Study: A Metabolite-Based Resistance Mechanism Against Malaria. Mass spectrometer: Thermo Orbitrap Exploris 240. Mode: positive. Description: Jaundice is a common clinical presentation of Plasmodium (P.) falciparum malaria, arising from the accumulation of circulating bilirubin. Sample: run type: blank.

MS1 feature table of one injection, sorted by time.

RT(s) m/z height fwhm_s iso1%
579 88.075 2.2e5 13 -
580 74.096 7.1e6 4 -
581 239.106 3.6e5 9 8
583 132.102 1.7e5 13 -
586 74.096 7.2e6 7 -
586 111.091 8.6e5 13 -
586 88.075 2.2e5 7 -
589 74.096 7.2e6 6 5
589 113.107 2.9e5 12 -
590 115.123 3.2e5 12 -
590 118.086 3.0e5 10 -
591 185.983 9.7e5 12 -
591 194.117 3.9e5 36 -
592 88.075 2.1e5 7 -
595 167.012 2.5e5 10 -
595 129.102 1.8e5 74 8
597 118.086 3.1e5 17 -
597 72.081 1.9e5 16 -
597 184.180 1.7e5 177 -
597 83.060 1.6e5 52 -
598 111.091 8.5e5 6 -
598 130.159 4.8e5 105 -
599 74.096 7.4e6 4 -
599 90.055 1.6e5 47 -
602 72.081 1.8e5 4 -
603 74.096 7.7e6 8 -
603 185.983 1.0e6 100 -
603 111.091 8.5e5 10 -
603 64.016 2.5e5 28 3
608 113.107 3.0e5 42 -
609 74.096 7.4e6 6 -
609 167.012 3.2e5 72 -
610 132.102 1.8e5 42 -
615 171.149 2.2e5 10 -
615 74.096 7.2e6 6 0
616 118.086 3.0e5 18 -
616 100.112 1.3e5 47 -
622 74.096 7.2e6 10 -
623 171.149 2.3e5 10 -
626 111.091 8.2e5 17 -
628 74.096 7.2e6 4 -
628 74.096 7.3e6 3 -
630 74.096 7.1e6 6 -
630 64.016 2.3e5 441 -
631 74.096 7.3e6 3 -
632 171.149 2.3e5 5 -
633 194.117 3.7e5 18 -
634 74.096 7.1e6 8 -
635 118.086 3.1e5 13 -
636 115.123 3.0e5 43 -
639 111.091 7.9e5 8 -
639 90.055 1.6e5 87 -
640 74.096 7.5e6 7 -
641 113.107 2.9e5 16 -
643 74.096 7.4e6 8 -
645 88.075 2.3e5 67 -
646 111.091 7.9e5 6 -
646 171.149 2.4e5 41 -
646 83.060 1.7e5 32 6
648 118.086 3.0e5 8 -
650 102.127 1.3e5 46 -
651 74.096 7.2e6 5 -
652 118.086 3.3e5 14 -
653 194.117 3.8e5 18 -
656 184.180 1.5e5 209 -
658 74.096 7.3e6 16 -
658 111.091 7.3e5 5 -
658 153.077 6.2e5 6 -
661 74.096 7.2e6 7 -
665 118.086 3.1e5 6 -
669 74.096 7.1e6 14 0
674 76.039 1.6e5 96 -
676 115.123 2.9e5 50 -
679 74.096 6.1e6 4 -
680 194.117 3.7e5 6 -
683 118.086 3.1e5 22 -
684 74.096 7.2e6 5 -
684 111.091 7.4e5 17 -
684 100.112 1.4e5 74 -
687 88.075 2.2e5 49 -
690 167.012 3.4e5 24 -
691 194.117 3.6e5 4 -
691 171.149 2.3e5 18 -
692 74.096 6.6e6 3 -
692 113.107 2.7e5 34 -
694 118.086 3.1e5 16 -
699 74.096 7.3e6 5 -
699 130.159 4.3e5 65 -
699 111.091 6.6e5 22 -
699 194.117 3.6e5 8 -
700 74.096 6.3e6 4 -
703 185.983 9.3e5 59 -
711 194.117 3.7e5 11 -
712 74.096 6.9e6 17 -
712 118.086 3.1e5 18 -
712 76.039 1.6e5 31 -
718 74.096 6.6e6 5 -
721 74.096 6.5e6 4 -
721 171.149 2.3e5 33 -
723 194.117 3.4e5 6 -
727 162.097 1.1e6 9 -
727 194.117 3.5e5 6 -
727 118.086 3.2e5 13 -
728 111.091 6.2e5 24 -
734 88.075 1.9e5 5 -
735 74.096 5.8e6 6 -
736 194.117 3.6e5 15 -
739 74.096 6.6e6 5 -
744 167.012 4.0e5 62 -
745 74.096 6.8e6 9 -
748 88.075 2.2e5 14 -
750 113.107 2.7e5 39 -
751 118.086 3.2e5 17 -
752 115.123 2.4e5 63 -
753 74.096 6.7e6 9 -
757 194.117 3.9e5 27 -
759 74.096 6.4e6 4 0
760 118.086 3.1e5 9 -
761 74.096 6.6e6 9 -
765 74.096 5.7e6 4 -
766 74.096 6.2e6 5 -
768 74.096 6.1e6 5 -
769 111.091 5.5e5 7 -
772 74.096 6.8e6 8 0
775 167.012 4.2e5 79 -
777 194.117 3.6e5 11 -
781 118.086 3.6e5 70 -
782 74.096 6.0e6 4 -
783 180.135 2.7e5 6 -
783 203.121 2.3e5 6 -
784 181.139 4.9e6 5 -
787 74.096 6.2e6 6 -
789 74.096 6.1e6 4 -
791 74.096 6.0e6 7 -
792 74.096 6.1e6 4 -
795 194.117 3.8e5 16 -
797 74.096 6.2e6 15 -
803 153.133 1.2e6 7 -
803 225.126 2.2e5 150 -
804 111.091 5.1e5 10 -
807 194.117 3.7e5 12 -
812 249.045 1.0e6 6 -
814 194.117 3.8e5 9 -
815 74.096 5.9e6 7 -
817 225.126 2.2e5 37 -
818 74.096 6.0e6 6 -
818 111.091 5.3e5 13 -
821 74.096 5.5e6 4 -
823 194.117 3.8e5 6 -
825 74.096 5.9e6 6 -
827 185.983 9.3e5 79 -
827 111.091 4.8e5 9 -
838 118.086 3.4e5 13 -
838 74.096 5.9e6 5 -
840 74.096 5.7e6 4 -
840 167.012 3.9e5 58 -
840 194.117 3.7e5 26 -
844 74.096 5.6e6 4 -
846 74.096 5.7e6 4 -
849 74.096 5.9e6 12 -
856 194.117 3.7e5 8 -
860 74.096 5.7e6 4 -
860 194.117 3.7e5 5 -
861 185.983 9.7e5 58 -
867 74.096 5.7e6 11 -
874 194.117 3.7e5 12 -
875 74.096 5.7e6 4 0
882 111.091 4.4e5 5 -
884 74.096 5.7e6 5 -
886 74.096 5.7e6 8 -
890 194.117 3.8e5 16 -
892 74.096 5.6e6 4 -
896 194.117 3.7e5 21 -
907 130.159 4.3e5 163 -
908 74.096 5.8e6 5 -
910 111.091 4.7e5 26 -
914 74.096 5.7e6 4 -
915 167.012 3.9e5 159 -
916 184.985 5.9e5 25 -
916 194.117 3.6e5 5 -
918 74.096 5.5e6 6 -
919 194.117 3.6e5 13 -
927 74.096 5.6e6 6 -
928 125.986 2.4e5 455 -
932 194.117 3.7e5 6 -
934 185.983 1.4e6 22 -
935 74.096 5.7e6 6 -
937 111.091 4.7e5 60 -
938 194.117 3.7e5 7 -
940 74.096 5.3e6 4 -
944 185.983 1.3e6 35 -
945 118.086 3.4e5 190 -
946 194.117 3.8e5 6 -
950 171.149 2.6e5 329 -
953 74.096 5.9e6 17 -
953 194.117 3.7e5 5 -
958 194.117 3.6e5 13 -
962 74.096 5.9e6 4 -
966 74.096 5.7e6 16 -
969 184.985 6.7e5 60 -
